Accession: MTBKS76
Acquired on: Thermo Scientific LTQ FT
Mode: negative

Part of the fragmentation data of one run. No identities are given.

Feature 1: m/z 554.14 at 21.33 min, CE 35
peaks = [(433.09, 100), (434.08, 19), (506.72, 8)]

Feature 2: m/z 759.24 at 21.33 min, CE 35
peaks = [(519.14, 54), (520.23, 13), (549.10, 71), (550.12, 18), (579.11, 35), (580.12, 10), (595.07, 5), (621.10, 16), (622.15, 7), (638.99, 100), (640.07, 25), (651.05, 17), (652.10, 6), (668.99, 19), (670.08, 5), (741.09, 20), (742.18, 6)]

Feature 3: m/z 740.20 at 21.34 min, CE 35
peaks = [(253.98, 4), (272.09, 5), (305.97, 100), (306.98, 7), (432.98, 6), (692.92, 4)]

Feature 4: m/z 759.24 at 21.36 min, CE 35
peaks = [(519.07, 53), (520.13, 13), (549.15, 62), (550.19, 20), (579.15, 33), (580.22, 8), (621.07, 16), (622.16, 4), (639.06, 100), (640.05, 23), (651.11, 15), (652.12, 5), (669.03, 19), (670.18, 7), (741.04, 18), (742.16, 5)]

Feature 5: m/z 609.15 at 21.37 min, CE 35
peaks = [(284.99, 11), (446.99, 100), (448.02, 22), (489.03, 12)]

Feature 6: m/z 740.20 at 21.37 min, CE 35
peaks = [(253.96, 5), (272.03, 5), (306.01, 100), (307.13, 7), (433.11, 5)]

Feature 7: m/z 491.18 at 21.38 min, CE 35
peaks = [(444.98, 100), (446.00, 8)]

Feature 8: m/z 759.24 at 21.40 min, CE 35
peaks = [(519.09, 54), (520.10, 12), (549.13, 67), (550.14, 18), (579.08, 33), (580.16, 9), (621.06, 19), (622.13, 6), (639.04, 100), (640.05, 21), (651.08, 15), (652.14, 5), (669.05, 18), (670.10, 6), (741.03, 19), (742.10, 7)]

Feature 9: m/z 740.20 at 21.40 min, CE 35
peaks = [(272.01, 5), (306.01, 100), (307.13, 9), (433.10, 6)]

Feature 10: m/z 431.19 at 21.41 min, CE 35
peaks = [(385.01, 100), (386.00, 22)]

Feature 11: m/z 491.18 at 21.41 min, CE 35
peaks = [(444.99, 100), (446.06, 10)]

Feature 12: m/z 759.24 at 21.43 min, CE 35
peaks = [(519.13, 62), (520.08, 11), (549.11, 81), (550.08, 22), (579.06, 36), (580.13, 9), (621.04, 19), (622.16, 4), (639.06, 100), (640.02, 23), (651.09, 17), (652.18, 6), (669.05, 20), (670.11, 6), (723.10, 5), (741.09, 19), (742.08, 9)]

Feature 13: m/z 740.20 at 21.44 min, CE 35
peaks = [(254.07, 4), (272.15, 4), (305.96, 100), (307.04, 10), (433.10, 5)]

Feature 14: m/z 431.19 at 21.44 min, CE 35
peaks = [(222.91, 5), (385.06, 100), (386.06, 14)]

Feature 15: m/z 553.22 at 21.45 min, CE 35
peaks = [(345.12, 23), (433.15, 41), (506.65, 100)]

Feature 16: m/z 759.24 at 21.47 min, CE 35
peaks = [(519.18, 54), (520.17, 12), (549.11, 69), (550.05, 18), (579.09, 31), (580.09, 9), (621.13, 19), (622.18, 5), (639.03, 100), (640.01, 19), (651.07, 18), (652.10, 6), (669.05, 19), (670.04, 5), (741.13, 18), (742.09, 5)]

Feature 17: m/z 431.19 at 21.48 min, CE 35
peaks = [(222.97, 5), (384.99, 100), (385.95, 16)]

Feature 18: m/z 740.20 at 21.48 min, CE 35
peaks = [(254.00, 6), (305.96, 100), (307.01, 8)]

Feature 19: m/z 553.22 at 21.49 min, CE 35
peaks = [(345.09, 24), (433.06, 28), (506.77, 100), (509.10, 4)]

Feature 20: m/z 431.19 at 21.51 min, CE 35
peaks = [(385.07, 100), (386.05, 16)]

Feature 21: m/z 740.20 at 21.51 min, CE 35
peaks = [(254.04, 4), (306.01, 100), (307.05, 7)]

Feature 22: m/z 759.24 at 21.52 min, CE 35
peaks = [(519.09, 53), (520.14, 13), (549.07, 69), (550.07, 21), (579.11, 34), (580.18, 10), (621.11, 19), (622.27, 4), (639.05, 100), (640.02, 21), (651.15, 16), (652.25, 6), (669.05, 21), (670.15, 5), (741.12, 18), (742.21, 7)]

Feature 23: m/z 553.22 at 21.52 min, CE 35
peaks = [(345.09, 22), (432.99, 21), (506.63, 100), (508.98, 9)]

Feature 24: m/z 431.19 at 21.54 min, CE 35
peaks = [(222.99, 5), (385.02, 100), (385.97, 18)]

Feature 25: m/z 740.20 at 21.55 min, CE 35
peaks = [(254.03, 5), (272.10, 4), (305.98, 100), (307.10, 8)]

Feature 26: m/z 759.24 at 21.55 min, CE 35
peaks = [(519.05, 56), (520.13, 14), (549.12, 78), (550.20, 17), (579.12, 34), (580.07, 11), (597.17, 6), (621.12, 20), (638.98, 100), (640.10, 22), (651.01, 17), (652.11, 6), (669.09, 23), (670.16, 8), (741.05, 23), (742.07, 6)]

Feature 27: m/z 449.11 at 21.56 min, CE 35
peaks = [(164.94, 19), (286.96, 100), (288.10, 11), (327.02, 96), (328.05, 16), (329.04, 6), (401.87, 4), (403.05, 5), (421.17, 4)]

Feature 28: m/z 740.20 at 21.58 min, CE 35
peaks = [(254.00, 4), (305.97, 100), (307.02, 8)]

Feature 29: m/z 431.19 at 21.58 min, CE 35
peaks = [(222.99, 5), (385.07, 100), (386.08, 14)]

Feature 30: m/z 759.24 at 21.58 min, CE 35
peaks = [(519.09, 57), (520.16, 16), (549.11, 80), (550.04, 17), (579.09, 36), (580.14, 10), (597.22, 5), (621.08, 20), (621.91, 5), (639.04, 100), (640.05, 21), (651.19, 17), (652.22, 5), (669.00, 26), (670.12, 6), (741.17, 22), (742.19, 7)]

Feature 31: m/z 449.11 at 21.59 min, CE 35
peaks = [(164.92, 24), (287.00, 100), (288.11, 9), (327.01, 95), (328.04, 14), (329.12, 6), (402.95, 4), (421.07, 5)]

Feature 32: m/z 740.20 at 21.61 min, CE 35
peaks = [(254.05, 5), (272.00, 5), (305.95, 100), (307.10, 9)]

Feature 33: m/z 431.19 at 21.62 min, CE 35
peaks = [(384.98, 100), (386.05, 18)]

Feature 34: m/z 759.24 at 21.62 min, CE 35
peaks = [(519.10, 53), (520.18, 13), (549.13, 67), (550.05, 20), (579.07, 31), (580.10, 10), (597.17, 5), (621.03, 16), (622.19, 5), (639.07, 100), (640.03, 24), (651.06, 17), (652.08, 7), (669.02, 22), (670.11, 4), (711.09, 6), (712.30, 5), (741.09, 19), (742.19, 5)]

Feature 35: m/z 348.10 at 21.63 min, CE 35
peaks = [(206.99, 90), (290.81, 22), (303.99, 100), (305.08, 6)]

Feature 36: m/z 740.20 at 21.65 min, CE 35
peaks = [(254.05, 5), (272.13, 4), (305.99, 100), (306.99, 8), (433.15, 4)]

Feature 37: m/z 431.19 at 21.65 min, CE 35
peaks = [(385.02, 100), (386.04, 19)]

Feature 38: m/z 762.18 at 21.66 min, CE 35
peaks = [(327.99, 100), (329.07, 9), (520.07, 7), (550.11, 10), (580.20, 4), (639.92, 26), (641.13, 6), (670.09, 7), (742.01, 6)]

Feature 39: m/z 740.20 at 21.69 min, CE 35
peaks = [(254.11, 4), (272.01, 5), (306.01, 100), (307.11, 9), (432.99, 6)]

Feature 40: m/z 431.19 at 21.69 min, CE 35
peaks = [(179.00, 6), (385.01, 100), (386.01, 20)]

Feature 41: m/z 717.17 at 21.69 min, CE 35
peaks = [(433.08, 55), (434.08, 13), (594.96, 100), (596.07, 27)]

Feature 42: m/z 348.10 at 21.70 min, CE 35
peaks = [(206.98, 100), (208.10, 4), (290.89, 22), (304.04, 100), (305.18, 6)]

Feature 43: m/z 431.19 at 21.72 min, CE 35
peaks = [(160.95, 4), (178.99, 19), (222.97, 5), (224.96, 8), (385.00, 100), (385.98, 17)]

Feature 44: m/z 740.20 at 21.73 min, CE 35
peaks = [(253.95, 5), (306.01, 100), (307.08, 7), (433.04, 15), (434.08, 4)]

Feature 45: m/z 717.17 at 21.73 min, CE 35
peaks = [(433.12, 52), (434.10, 13), (595.05, 100), (596.10, 27)]

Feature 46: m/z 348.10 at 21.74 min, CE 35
peaks = [(206.96, 98), (208.09, 6), (290.89, 24), (303.99, 100), (305.05, 8)]

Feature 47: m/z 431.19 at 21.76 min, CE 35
peaks = [(143.06, 4), (161.02, 5), (178.96, 42), (222.99, 5), (224.96, 23), (385.00, 100), (385.99, 19)]

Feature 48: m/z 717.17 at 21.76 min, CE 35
peaks = [(433.00, 54), (434.11, 13), (594.99, 100), (596.01, 24)]

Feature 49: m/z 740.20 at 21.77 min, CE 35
peaks = [(254.09, 4), (272.03, 5), (305.96, 100), (306.98, 8), (433.17, 18), (595.02, 6)]

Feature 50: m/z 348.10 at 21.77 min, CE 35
peaks = [(206.96, 93), (208.02, 4), (290.93, 24), (304.05, 100), (305.19, 5)]

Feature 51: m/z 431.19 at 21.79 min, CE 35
peaks = [(160.96, 7), (178.92, 68), (179.95, 4), (224.87, 32), (385.06, 100), (386.13, 14)]

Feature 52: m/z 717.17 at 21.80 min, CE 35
peaks = [(433.02, 50), (434.02, 12), (595.03, 100), (596.10, 25)]

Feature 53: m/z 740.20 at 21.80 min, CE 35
peaks = [(254.02, 5), (272.14, 6), (306.02, 100), (307.05, 11), (433.08, 21), (434.21, 6), (595.04, 4), (694.17, 6), (716.76, 7)]

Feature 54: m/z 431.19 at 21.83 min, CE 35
peaks = [(143.02, 8), (161.02, 8), (178.92, 100), (180.02, 5), (224.90, 48), (385.04, 74), (385.99, 13)]

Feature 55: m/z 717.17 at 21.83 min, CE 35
peaks = [(433.00, 56), (434.14, 13), (594.96, 100), (596.06, 25)]

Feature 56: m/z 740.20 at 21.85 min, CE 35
peaks = [(254.11, 5), (271.94, 4), (306.03, 100), (307.02, 11), (433.04, 16), (595.10, 5), (692.85, 5), (716.51, 4)]

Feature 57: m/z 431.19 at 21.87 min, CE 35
peaks = [(142.90, 6), (160.95, 4), (178.88, 100), (179.98, 5), (224.91, 47), (385.06, 35), (386.08, 7)]

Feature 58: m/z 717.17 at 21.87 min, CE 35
peaks = [(433.05, 48), (434.11, 12), (594.96, 100), (595.99, 24)]

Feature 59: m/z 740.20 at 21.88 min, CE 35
peaks = [(254.11, 5), (271.94, 5), (288.04, 5), (306.03, 100), (307.08, 11), (433.07, 14), (692.90, 4), (716.89, 5)]

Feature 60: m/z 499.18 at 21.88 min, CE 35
peaks = [(338.06, 6), (419.02, 100)]

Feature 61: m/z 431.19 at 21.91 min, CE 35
peaks = [(143.04, 6), (160.89, 10), (178.95, 100), (224.84, 51), (385.03, 21), (386.16, 6)]

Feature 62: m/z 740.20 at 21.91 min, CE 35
peaks = [(254.05, 5), (272.09, 6), (305.99, 100), (307.00, 10), (433.09, 11), (716.76, 5)]

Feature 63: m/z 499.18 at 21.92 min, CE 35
peaks = [(338.06, 6), (419.05, 100)]
